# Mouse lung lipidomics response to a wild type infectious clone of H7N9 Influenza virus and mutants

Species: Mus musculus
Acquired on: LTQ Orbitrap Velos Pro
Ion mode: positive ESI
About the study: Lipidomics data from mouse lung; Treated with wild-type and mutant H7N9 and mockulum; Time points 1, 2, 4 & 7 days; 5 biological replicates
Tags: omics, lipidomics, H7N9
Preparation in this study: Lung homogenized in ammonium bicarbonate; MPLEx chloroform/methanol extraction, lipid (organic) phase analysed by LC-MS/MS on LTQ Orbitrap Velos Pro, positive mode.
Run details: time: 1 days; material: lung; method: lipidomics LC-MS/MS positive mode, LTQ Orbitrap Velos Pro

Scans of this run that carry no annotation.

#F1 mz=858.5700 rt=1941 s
109.101 5
112.067 2
120.965 14
170.194 2
184.072 100
202.073 2
207.997 86
254.846 2
288.333 2
305.978 3
364.218 3
463.423 2
487.219 6
563.180 2
619.944 2
651.530 15
673.513 31
738.251 2
770.489 3
771.485 49
810.354 3
845.613 3

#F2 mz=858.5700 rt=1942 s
184.057 4
207.989 7
598.546 2
600.730 2
630.485 3
651.610 16
655.654 6
662.566 5
673.552 100
674.584 3
691.430 3
742.509 3
760.677 7
771.556 81
772.618 3
799.742 4
808.645 4
822.784 6
826.614 3
830.701 2
832.488 2
840.553 32

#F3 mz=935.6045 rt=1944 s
462.904 15
607.228 17
657.638 17
688.545 15
729.766 20
748.662 26
786.531 25
814.586 35
816.605 35
835.560 19
848.651 58
859.586 16
861.551 15
872.577 19
873.692 100
875.318 23
876.576 17
878.054 48
878.685 28
890.494 14
900.335 21
917.781 83

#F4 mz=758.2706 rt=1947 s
184.017 100
184.960 4
221.078 3
267.051 3
281.041 37
341.083 6
355.118 9
415.178 4
429.094 21
503.128 34
573.593 6
574.638 3
599.561 3
617.662 21
697.664 5
698.516 32
699.659 13
713.488 3
722.632 3
739.663 4
740.600 19
741.566 5

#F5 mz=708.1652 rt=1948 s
184.016 100
185.058 15
548.545 8
621.549 10
662.828 11
663.558 40
673.325 12
689.850 19
690.568 21
691.564 18

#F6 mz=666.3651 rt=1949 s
184.072 2
215.142 3
223.050 4
271.204 6
279.113 8
335.175 8
433.152 5
453.120 8
509.182 39
565.244 12
621.307 100

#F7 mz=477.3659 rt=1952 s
155.086 6
221.161 6
255.183 6
281.193 6
297.208 7
345.249 9
377.275 5
389.255 8
398.244 7
403.267 18
414.332 13
417.408 12
418.137 8
419.317 11
420.244 9
421.263 11
431.413 15
432.441 35
433.435 14
441.484 6
459.475 100
460.335 29

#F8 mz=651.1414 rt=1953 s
153.148 17
155.123 13
169.081 19
184.047 21
253.148 21
267.336 16
341.290 38
466.530 21
519.377 16
553.652 19
569.505 14
577.327 27
587.613 23
588.537 16
593.514 27
595.430 40
605.645 62
606.501 28
607.362 12
632.489 44
633.547 100
634.559 27

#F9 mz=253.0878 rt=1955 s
107.068 2
123.092 2
135.154 4
137.173 3
141.085 4
150.905 6
153.178 6
171.192 2
175.046 2
177.007 4
181.203 2
183.215 4
192.968 15
195.076 49
196.186 2
197.101 8
209.153 5
211.026 56
217.243 22
225.194 5
235.137 100
236.181 6

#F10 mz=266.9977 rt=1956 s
99.067 4
123.091 11
127.147 5
155.161 6
157.058 3
161.107 4
169.079 12
179.114 6
181.041 4
191.077 5
193.117 7
195.008 4
197.246 3
207.080 6
209.260 11
211.121 12
221.254 15
225.161 11
231.207 17
248.308 6
249.168 100
250.180 8

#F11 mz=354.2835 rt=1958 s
103.062 100
175.116 82
267.022 14
309.280 3
318.195 1
319.372 1
336.334 12
337.266 34
339.159 1

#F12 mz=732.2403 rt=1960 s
183.986 95
207.020 8
223.055 17
282.094 6
283.144 9
297.091 10
299.066 7
355.042 30
356.139 13
357.084 27
371.167 28
372.088 32
373.147 38
429.119 48
430.126 36
431.052 100
445.101 44
446.129 27
447.104 86
521.179 10
591.644 7
669.125 52

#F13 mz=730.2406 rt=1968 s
183.969 5
206.944 9
222.968 20
281.046 11
297.119 12
315.125 3
341.036 6
355.047 43
371.039 55
371.946 3
429.070 92
429.924 3
445.070 100
446.108 3
463.111 3
519.099 9
589.473 22
631.689 3
651.014 5
667.205 32
671.568 3
712.484 5

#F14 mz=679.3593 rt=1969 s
184.115 37
300.272 27
318.216 30
341.272 19
405.232 16
493.524 17
494.419 32
538.485 22
563.663 16
575.345 30
598.636 17
602.615 23
616.504 17
618.296 19
619.596 19
621.465 30
623.196 17
633.671 29
634.570 38
647.567 27
661.489 100
662.558 76

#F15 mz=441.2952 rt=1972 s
111.111 13
125.087 11
129.061 18
251.248 11
267.318 16
269.240 46
283.288 34
287.235 15
311.283 10
315.202 39
327.306 16
329.246 14
341.339 9
357.161 9
381.279 24
383.389 17
384.366 26
385.372 100
396.411 31
405.399 13
423.314 53
424.314 36

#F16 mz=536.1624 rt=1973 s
100.112 2
147.065 3
149.044 60
167.055 13
221.083 12
223.062 11
225.042 5
239.094 5
281.050 75
283.030 2
297.081 1
299.060 100
326.964 6
341.016 10
344.975 25
355.067 2
359.027 16
415.035 39
417.853 2
476.869 1
503.111 1

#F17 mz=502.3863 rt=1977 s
281.121 3
313.163 31
314.122 1
321.223 2
369.190 13
370.263 36
371.032 2
372.032 1
410.407 3
414.442 3
415.259 2
421.328 1
426.271 100
427.003 4
439.306 7
442.151 1
454.451 2
455.423 3
457.276 5
467.445 1
484.425 9
485.401 19

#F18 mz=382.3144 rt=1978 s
103.013 100
151.160 3
175.040 56
178.112 2
199.181 2
264.119 2
294.137 2
306.162 4
309.334 3
319.213 3
322.225 8
323.130 3
324.194 4
326.252 2
336.341 2
337.197 24
339.063 4
346.402 5
347.427 2
364.313 49
365.322 10
368.440 5

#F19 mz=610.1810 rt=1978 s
149.044 15
167.054 4
184.072 2
221.083 29
225.042 2
239.094 14
266.998 4
268.979 1
281.050 13
285.008 31
299.060 18
344.975 5
355.068 100
373.080 2
400.982 10
415.035 9
418.992 6
425.324 2
489.053 2

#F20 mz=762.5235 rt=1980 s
184.009 17
185.025 2
281.078 1
282.157 1
365.376 2
431.238 1
481.220 1
577.575 100
579.206 2
621.503 15
664.601 2
675.451 1
703.522 1
717.565 3
719.510 2
744.579 10
745.515 2

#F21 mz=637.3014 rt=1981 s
100.112 1
147.116 5
184.072 3
189.163 1
239.046 3
295.108 3
337.022 18
393.084 35
431.173 2
449.141 2
469.114 11
525.177 62
581.239 100
637.301 15

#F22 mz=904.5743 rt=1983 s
425.258 13
598.859 20
599.614 65
605.559 34
623.514 17
644.701 12
719.660 33
743.647 13
783.598 14
786.574 13
816.540 100
817.565 99
818.504 12
819.759 20
845.940 18
846.626 17
857.703 15
872.534 40
873.625 18
886.142 52
886.774 86
887.835 31

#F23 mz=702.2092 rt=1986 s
281.018 24
340.840 13
364.377 46
371.087 53
390.311 28
429.202 64
445.176 85
517.586 16
519.258 13
561.601 23
608.869 12
615.492 12
626.527 26
642.567 27
643.569 21
644.445 19
646.421 13
657.419 20
667.099 39
683.645 16
684.459 100
685.566 35

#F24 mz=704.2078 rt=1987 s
184.004 100
185.091 14
371.447 10
447.204 8
467.271 6
515.629 7
519.392 12
563.622 39
592.322 7
605.683 9
606.633 13
617.521 17
641.322 7
643.665 6
644.486 16
646.463 13
648.388 24
653.097 6
662.099 7
685.770 22
686.659 43
687.465 16

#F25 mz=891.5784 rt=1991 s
487.221 17
505.322 33
507.394 20
590.443 28
607.353 26
622.271 16
628.411 20
646.415 28
652.697 24
706.762 66
730.364 17
759.585 24
772.562 20
803.363 30
804.514 51
828.685 30
831.841 14
832.684 20
846.455 24
855.594 19
873.603 100
874.737 28

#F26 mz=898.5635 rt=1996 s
385.664 12
593.910 12
599.414 11
614.269 21
638.457 10
713.672 100
732.947 11
757.756 11
758.660 23
781.983 14
811.481 57
813.691 24
835.545 11
838.663 10
839.701 25
840.636 22
841.562 14
842.515 27
862.820 19
866.580 22
880.503 67
881.681 27

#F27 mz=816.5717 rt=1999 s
184.045 28
433.329 3
485.429 4
513.506 5
519.512 3
629.823 4
630.718 6
631.620 100
632.644 3
642.570 2
644.514 3
657.668 3
666.592 4
675.605 5
698.615 2
716.621 5
739.603 4
748.632 2
757.449 3
766.690 4
798.638 48
799.752 7

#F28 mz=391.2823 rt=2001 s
113.068 32
148.931 95
166.961 20
233.065 1
247.135 1
259.078 1
261.022 26
275.090 1
279.082 100
279.774 2
331.165 2
345.391 2
355.237 1
373.324 9
374.219 1

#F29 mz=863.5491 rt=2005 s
208.010 13
567.887 14
645.485 36
655.542 14
656.645 36
678.644 100
715.588 11
733.481 11
758.595 12
765.679 17
774.569 12
776.532 63
777.587 11
787.699 12
789.642 11
804.737 62
805.564 12
815.601 19
820.570 12
835.484 15
845.582 46
846.583 14

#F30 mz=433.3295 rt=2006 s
92.889 1
98.984 100
100.112 2
104.992 2
123.081 2
149.022 19
167.034 2
172.147 1
186.993 2
208.952 26
210.949 31
212.946 3
218.852 1
238.998 3
243.017 2
313.008 2
313.273 3
320.917 5
322.917 3
342.669 2
377.080 2
427.042 2

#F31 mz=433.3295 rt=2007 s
85.097 28
99.060 12
127.013 52
140.969 47
148.969 20
210.850 16
275.112 78
289.112 57
293.087 79
307.150 50
318.864 13
320.932 100
322.010 12
322.858 80
345.000 10
370.286 12
373.174 10
375.261 11
377.141 21
388.289 26
415.363 54
416.330 9

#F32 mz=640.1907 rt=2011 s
281.077 49
297.025 60
341.306 15
355.108 28
371.157 40
433.156 15
445.137 10
455.242 46
542.623 13
558.623 9
559.536 13
576.562 17
577.533 28
581.326 12
582.409 16
583.354 100
584.357 33
594.900 67
595.603 13
621.632 27
622.420 60
623.481 45

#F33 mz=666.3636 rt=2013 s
100.111 1
147.117 1
184.072 4
215.141 3
223.051 3
271.204 6
279.113 8
311.290 1
335.175 10
433.152 6
453.120 9
509.182 39
565.245 11
621.306 100

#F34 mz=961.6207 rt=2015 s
550.311 38
568.540 43
677.148 27
712.395 27
719.223 36
724.683 29
730.495 66
786.684 36
789.809 28
799.778 25
840.544 66
849.581 29
874.558 49
876.001 30
876.682 42
890.433 26
898.564 27
901.714 31
903.633 42
916.689 50
925.823 36
943.603 100

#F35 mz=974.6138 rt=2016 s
465.290 24
522.543 18
571.509 16
648.511 16
726.323 21
730.426 29
774.689 21
785.682 19
788.879 36
803.550 20
813.624 20
816.769 17
887.685 28
889.668 30
890.667 18
897.104 18
898.739 37
912.339 16
914.685 77
916.666 74
938.485 25
956.830 100

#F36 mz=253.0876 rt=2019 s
59.071 41
109.149 3
113.079 3
121.145 3
123.124 10
125.055 2
151.107 3
165.064 4
169.037 7
177.099 2
179.191 5
193.019 14
195.031 87
195.984 4
197.209 15
199.128 3
209.215 3
210.997 84
217.174 15
225.238 6
235.168 100
235.888 6

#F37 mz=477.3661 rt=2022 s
123.088 4
150.998 3
197.075 3
319.241 2
341.404 3
369.402 2
377.760 5
379.369 3
396.358 3
403.282 3
414.235 8
417.477 7
419.442 6
420.345 4
421.266 3
431.400 15
432.339 100
433.272 7
441.458 5
459.374 53
460.344 16
467.917 2

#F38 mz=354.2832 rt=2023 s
103.046 100
175.076 73
192.226 1
267.034 2
309.313 3
336.171 7
337.225 38
338.127 1

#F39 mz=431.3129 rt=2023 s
98.984 100
109.101 1
123.080 1
123.115 1
125.132 3
149.023 12
149.044 4
151.040 1
208.952 15
210.949 7
311.291 5
312.295 2
320.920 1
341.017 1
343.014 5
361.025 9
375.202 1

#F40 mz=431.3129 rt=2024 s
99.129 10
125.047 75
127.112 7
139.159 9
141.148 39
237.063 24
273.223 39
275.083 10
289.149 45
291.214 13
307.185 51
311.341 9
318.989 66
320.885 100
341.033 11
342.099 12
343.047 50
344.061 10
368.348 7
375.252 13
413.269 23
414.323 9

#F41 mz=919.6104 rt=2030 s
348.098 47
349.659 42
362.357 55
444.219 37
479.414 40
552.409 58
620.753 35
637.431 41
664.909 41
734.640 99
750.557 48
755.602 43
757.607 100
758.768 44
770.641 69
779.713 41
830.535 54
832.753 58
836.764 84
861.694 37
901.471 91
902.984 89

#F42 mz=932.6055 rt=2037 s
286.990 22
381.246 45
384.351 24
423.166 27
497.181 44
498.568 33
604.660 25
605.433 23
627.784 43
648.617 28
747.821 34
764.493 29
791.635 45
845.745 100
847.847 22
858.521 33
872.684 57
876.575 25
896.686 29
914.794 33
915.615 74
923.787 51

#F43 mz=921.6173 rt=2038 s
559.560 27
565.279 24
637.227 48
658.918 23
665.001 42
718.792 40
736.769 29
768.580 35
775.779 29
805.869 22
809.716 24
833.727 46
834.537 68
836.710 35
839.695 23
861.516 28
864.958 41
865.625 85
875.864 20
877.830 33
903.747 100
904.573 26

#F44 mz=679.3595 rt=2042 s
183.972 18
228.960 6
491.271 8
494.228 19
532.629 6
549.242 6
553.531 7
560.663 6
581.529 9
586.494 5
595.352 7
599.462 6
603.569 6
605.465 10
616.432 6
619.493 16
621.035 18
633.724 6
643.632 10
644.566 11
661.383 100
662.607 53

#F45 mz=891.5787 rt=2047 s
608.386 13
621.492 16
642.528 16
646.226 21
647.623 100
678.339 24
705.938 16
706.739 90
714.605 14
734.609 13
786.573 13
804.606 34
817.292 17
818.599 19
831.461 45
843.624 15
855.695 19
856.771 19
859.594 20
861.691 21
873.693 84
883.773 14

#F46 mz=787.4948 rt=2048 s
184.044 78
468.285 12
504.397 8
524.302 40
568.436 9
569.536 15
601.611 28
602.611 100
604.356 12
617.981 8
629.590 10
630.379 12
646.482 27
664.671 10
687.817 8
689.592 16
727.911 15
729.704 9
742.672 9
743.714 8
769.659 66
770.607 9

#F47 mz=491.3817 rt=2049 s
270.210 4
301.261 4
341.384 4
373.973 10
392.451 6
403.053 30
416.733 4
417.392 10
428.345 5
431.236 21
433.461 5
435.115 7
442.379 4
446.412 10
447.491 6
450.091 4
455.390 11
463.457 5
473.252 100
474.255 23
475.531 4
481.900 4

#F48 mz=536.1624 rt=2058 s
95.086 1
100.112 2
147.065 4
149.044 69
167.054 16
221.083 12
223.062 9
225.042 9
239.094 7
281.050 72
283.029 2
285.009 1
299.060 100
324.986 2
326.964 8
341.016 8
344.974 37
355.069 2
359.027 12
399.003 1
415.034 18
417.853 1

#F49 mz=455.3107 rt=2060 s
163.074 13
171.063 9
199.085 30
315.136 74
316.228 17
329.202 92
337.121 10
341.252 16
371.271 9
381.350 12
392.206 8
395.332 8
396.263 8
397.146 21
399.217 8
409.400 11
410.408 43
419.219 18
421.274 11
436.429 8
437.385 100
438.321 43

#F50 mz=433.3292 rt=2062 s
85.107 50
99.076 19
127.031 85
141.049 91
148.939 12
166.957 9
273.750 3
275.059 91
287.832 2
289.046 74
293.127 100
293.912 3
303.026 2
307.102 57
308.037 2
318.967 2
320.895 12
322.925 9
377.076 2
388.212 2
415.439 6
416.303 2

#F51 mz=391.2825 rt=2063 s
113.066 31
148.983 100
167.012 22
233.176 1
247.300 1
251.181 2
261.067 22
275.238 1
279.155 96
289.230 1
307.189 1
328.284 1
346.221 2
373.296 8
374.392 2

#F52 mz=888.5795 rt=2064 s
455.417 17
456.352 17
524.347 10
589.229 11
625.613 12
685.624 10
702.673 7
703.719 99
800.630 100
801.568 56
802.943 7
814.467 9
828.649 14
829.661 9
830.646 10
843.794 8
844.904 6
853.831 9
856.746 10
857.725 41
870.755 74
876.668 8

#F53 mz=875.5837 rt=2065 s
553.387 16
577.466 20
592.144 12
603.623 22
606.346 34
677.564 16
691.757 86
756.744 16
771.680 34
788.751 31
789.513 60
791.611 26
816.607 15
817.657 21
818.721 19
826.512 14
831.784 27
844.653 20
845.768 12
857.968 18
858.624 100
859.656 31

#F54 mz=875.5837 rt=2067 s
362.216 17
524.454 10
552.440 16
576.993 9
591.445 13
686.558 10
689.994 15
690.684 100
755.601 8
756.672 10
769.703 8
770.620 31
786.465 8
787.599 35
788.554 33
812.491 9
815.709 28
817.643 14
830.541 50
839.450 9
843.686 19
857.679 55

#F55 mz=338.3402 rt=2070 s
100.112 3
123.120 3
128.043 3
191.135 2
198.209 3
212.199 3
222.152 2
223.199 3
226.219 3
233.213 2
254.288 6
260.253 2
261.025 3
264.097 2
278.197 5
280.091 3
282.335 4
293.131 24
296.321 2
303.374 39
320.161 21
321.297 100

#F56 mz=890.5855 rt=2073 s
525.475 7
575.653 8
586.339 7
606.357 22
608.425 12
651.706 25
705.724 100
728.679 12
740.749 8
785.666 7
792.713 11
802.641 39
803.693 61
805.581 14
816.559 11
830.706 16
833.217 11
855.871 10
858.768 11
859.796 24
872.539 64
873.575 10

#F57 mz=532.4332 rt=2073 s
100.112 96
110.101 3
188.782 3
251.826 3
269.936 4
300.803 3
319.109 7
363.296 3
374.063 4
375.170 100
431.232 61
487.295 18

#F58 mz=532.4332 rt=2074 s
123.139 2
369.105 1
374.739 2
402.387 2
427.243 2
431.215 27
433.258 38
451.340 4
458.465 2
469.381 4
472.440 6
474.480 4
475.541 1
486.216 3
487.334 100
488.222 3
490.710 1
496.234 2
497.528 1
514.504 17
515.492 20
523.857 4

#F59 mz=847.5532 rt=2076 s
219.126 26
552.458 12
563.275 18
564.416 13
565.463 29
566.474 21
587.457 11
633.651 9
634.412 10
648.570 17
661.781 25
662.752 100
680.688 14
706.593 10
759.578 12
770.483 30
788.616 15
789.692 12
811.620 15
815.537 18
829.731 41
830.673 12

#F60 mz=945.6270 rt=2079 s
219.238 20
279.106 13
287.242 9
362.263 32
440.328 18
468.317 14
486.182 11
496.428 12
524.585 10
552.441 53
592.335 77
658.422 11
681.553 12
714.522 15
742.370 14
757.280 9
770.631 100
826.195 10
860.649 17
900.638 75
927.592 13
928.618 8

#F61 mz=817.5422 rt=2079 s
107.048 4
124.999 2
163.111 7
176.992 2
184.072 100
185.076 11
195.002 13
217.158 2
219.173 9
313.272 10
336.190 5
385.270 2
407.251 2
415.219 5
425.269 2
433.231 20
487.219 9
505.229 26
573.493 2
576.262 1
599.376 3
632.570 2

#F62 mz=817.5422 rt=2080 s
184.045 14
219.140 11
433.250 20
463.306 5
487.285 8
505.291 34
506.291 4
573.648 16
576.277 53
600.586 6
630.822 5
631.854 19
632.653 100
633.688 5
645.514 20
688.361 22
744.571 5
772.063 4
772.816 4
798.688 5
799.613 75
800.627 17

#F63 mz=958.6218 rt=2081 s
623.658 41
646.290 52
702.396 36
770.628 89
771.499 35
773.657 36
800.705 76
804.570 32
814.702 43
839.480 50
841.536 34
856.691 76
871.617 55
884.602 36
895.739 59
896.626 39
898.575 51
900.696 35
922.508 100
926.354 46
940.738 97
941.542 32
